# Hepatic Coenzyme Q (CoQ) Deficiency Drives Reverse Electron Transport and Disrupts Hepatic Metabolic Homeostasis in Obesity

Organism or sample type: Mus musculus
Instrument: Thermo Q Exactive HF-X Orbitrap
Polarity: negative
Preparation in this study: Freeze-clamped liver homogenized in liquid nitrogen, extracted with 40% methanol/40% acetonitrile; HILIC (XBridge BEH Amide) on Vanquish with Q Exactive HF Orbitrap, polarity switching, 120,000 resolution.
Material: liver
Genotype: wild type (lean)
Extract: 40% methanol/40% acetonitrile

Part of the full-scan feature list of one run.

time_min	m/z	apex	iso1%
7.15	334.897	2.7e4	-
7.15	317.923	2.6e4	-
7.15	301.908	2.5e4	-
7.15	392.939	2.5e4	-
7.15	178.980	2.4e4	-
7.15	264.926	2.2e4	-
7.15	404.971	2.0e4	-
7.15	244.906	1.9e4	-
7.15	276.714	1.8e4	-
7.15	254.927	1.8e4	-
7.15	416.900	1.6e4	-
7.15	278.712	1.5e4	-
7.17	263.013	3.0e4	-
7.17	381.010	2.3e4	-
7.17	334.658	2.2e4	-
7.17	192.879	2.1e4	-
7.19	253.057	1.1e5	-
7.19	71.014	9.5e4	-
7.19	141.109	1.8e4	-
7.22	189.088	2.7e4	-
7.24	382.986	1.7e5	-
7.24	203.835	1.5e5	-
7.24	487.179	1.2e5	18
7.24	357.077	9.6e4	-
7.24	395.116	9.2e4	-
7.24	230.040	8.2e4	-
7.24	309.068	8.1e4	-
7.24	325.015	6.8e4	-
7.24	363.103	5.4e4	-
7.24	84.046	5.0e4	-
7.24	251.839	4.7e4	-
7.24	417.098	4.7e4	-
7.24	361.075	4.5e4	-
7.24	329.078	4.3e4	-
7.24	142.999	3.8e4	-
7.24	180.935	3.3e4	-
7.24	157.087	3.3e4	-
7.24	471.103	3.2e4	-
7.24	671.197	3.1e4	-
7.24	243.976	2.9e4	-
7.24	243.039	2.8e4	-
7.24	351.069	2.5e4	-
7.24	324.018	2.3e4	-
7.24	140.956	2.1e4	-
7.24	142.979	2.0e4	-
7.24	433.063	1.9e4	-
7.24	579.132	1.8e4	-
7.24	135.971	1.6e4	-
7.26	125.036	1.5e5	-
7.26	649.216	1.4e5	19
7.26	205.833	1.4e5	-
7.26	179.919	1.3e5	-
7.26	101.072	1.1e5	-
7.26	380.990	1.0e5	-
7.26	214.049	9.3e4	-
7.26	243.030	9.0e4	-
7.26	353.053	7.4e4	-
7.26	109.041	6.8e4	-
7.26	206.984	6.5e4	-
7.26	389.100	6.3e4	-
7.26	153.934	6.0e4	-
7.26	329.087	5.9e4	-
7.26	181.917	5.4e4	-
7.26	643.199	5.1e4	-
7.26	475.147	5.0e4	-
7.26	400.996	4.9e4	-
7.26	817.269	4.7e4	-
7.26	107.025	4.7e4	-
7.26	314.111	4.7e4	-
7.26	563.168	4.4e4	-
7.26	229.026	3.3e4	-
7.26	141.048	3.3e4	-
7.26	98.025	3.1e4	-
7.26	208.982	3.0e4	-
7.26	412.066	3.0e4	-
7.26	557.151	2.9e4	-
7.26	147.093	2.6e4	-
7.26	97.041	2.3e4	-
7.26	399.000	2.2e4	-
7.26	525.128	2.2e4	-
7.26	497.138	2.0e4	-
7.26	224.948	1.9e4	-
7.26	306.083	1.8e4	-
7.26	373.051	1.6e4	-
7.28	503.146	8.2e4	-
7.28	138.965	7.4e4	-
7.28	477.120	3.9e4	-
7.28	384.982	3.3e4	-
7.28	155.932	3.1e4	-
7.28	355.051	3.0e4	-
7.28	140.925	2.9e4	-
7.28	411.082	2.8e4	-
7.28	144.822	2.7e4	-
7.28	183.018	2.3e4	-
7.28	123.969	1.8e4	-
7.28	192.052	1.8e4	-
7.28	175.062	1.6e4	-
7.28	119.062	1.6e4	-
7.30	82.030	1.0e5	-
7.30	308.099	5.7e4	-
7.30	145.159	5.3e4	-
7.30	144.631	3.3e4	-
7.30	145.495	2.8e4	-
7.30	283.023	2.6e4	-
7.30	301.835	2.1e4	-
7.30	132.840	1.7e4	-
7.30	497.129	1.7e4	-
7.32	145.094	1.9e5	-
7.32	319.027	1.5e5	-
7.32	145.030	1.3e5	-
7.32	229.045	7.6e4	-
7.32	85.030	7.3e4	-
7.32	207.037	6.5e4	-
7.32	321.023	5.6e4	-
7.32	212.902	5.2e4	-
7.32	201.020	4.6e4	-
7.32	325.033	4.3e4	-
7.32	201.855	3.7e4	-
7.32	203.021	3.2e4	-
7.32	99.045	3.2e4	-
7.32	261.003	3.1e4	-
7.32	168.913	2.9e4	-
7.32	439.080	2.8e4	-
7.32	173.009	2.8e4	-
7.32	182.940	2.7e4	-
7.32	365.026	2.4e4	-
7.32	639.154	2.4e4	-
7.32	351.060	2.2e4	-
7.32	585.150	2.2e4	-
7.32	247.007	2.0e4	-
7.32	137.918	2.0e4	-
7.32	391.053	1.9e4	-
7.32	197.007	1.8e4	-
7.32	303.833	1.7e4	-
7.34	289.040	6.6e4	-
7.34	397.070	3.0e4	-
7.34	330.131	2.9e4	-
7.34	246.849	2.7e4	-
7.34	319.079	2.3e4	-
7.34	214.901	2.3e4	-
7.34	265.021	2.1e4	-
7.34	391.072	1.8e4	-
7.34	228.065	1.7e4	-
7.34	187.062	1.6e4	-
7.36	273.008	8.3e4	-
7.36	194.906	5.0e4	-
7.36	331.050	3.2e4	-
7.36	338.999	1.6e4	-
7.36	284.915	1.5e4	-
7.38	78.966	8.8e4	-
7.38	204.971	7.0e4	-
7.38	238.757	6.7e4	-
7.38	385.055	4.1e4	-
7.38	332.660	4.1e4	-
7.38	334.658	2.3e4	-
7.38	336.776	2.1e4	-
7.38	295.941	2.0e4	-
7.38	348.995	2.0e4	-
7.38	337.089	1.9e4	-
7.38	328.665	1.9e4	-
7.40	135.030	1.4e5	-
7.42	181.940	5.9e4	-
7.42	424.147	3.4e4	-
7.42	189.077	1.7e4	-
7.44	244.958	1.6e5	-
7.44	180.924	1.1e5	-
7.44	136.967	1.1e5	-
7.44	78.959	9.8e4	-
7.44	145.051	9.3e4	-
7.44	338.099	7.9e4	-
7.44	157.873	5.8e4	-
7.44	227.794	5.7e4	-
7.44	339.058	5.4e4	-
7.44	149.109	5.2e4	-
7.44	181.917	4.3e4	-
7.44	246.956	4.3e4	-
7.44	659.268	4.2e4	-
7.44	484.168	3.5e4	-
7.44	173.093	3.2e4	-
7.44	316.017	3.2e4	-
7.44	140.987	3.0e4	-
7.44	254.989	2.9e4	-
7.44	184.919	2.3e4	-
7.44	241.050	2.0e4	-
7.44	302.101	2.0e4	-
7.44	134.046	2.0e4	-
7.44	134.895	2.0e4	-
7.44	195.150	1.8e4	-
7.44	255.771	1.8e4	-
7.44	134.838	1.7e4	-
7.44	132.841	1.7e4	-
7.47	256.096	1.8e5	8
7.47	197.022	1.6e5	-
7.47	155.874	1.5e5	-
7.47	103.957	1.4e5	-
7.47	152.996	1.1e5	-
7.47	87.045	1.1e5	-
7.47	428.110	1.1e5	-
7.47	474.106	8.8e4	-
7.47	400.099	7.1e4	-
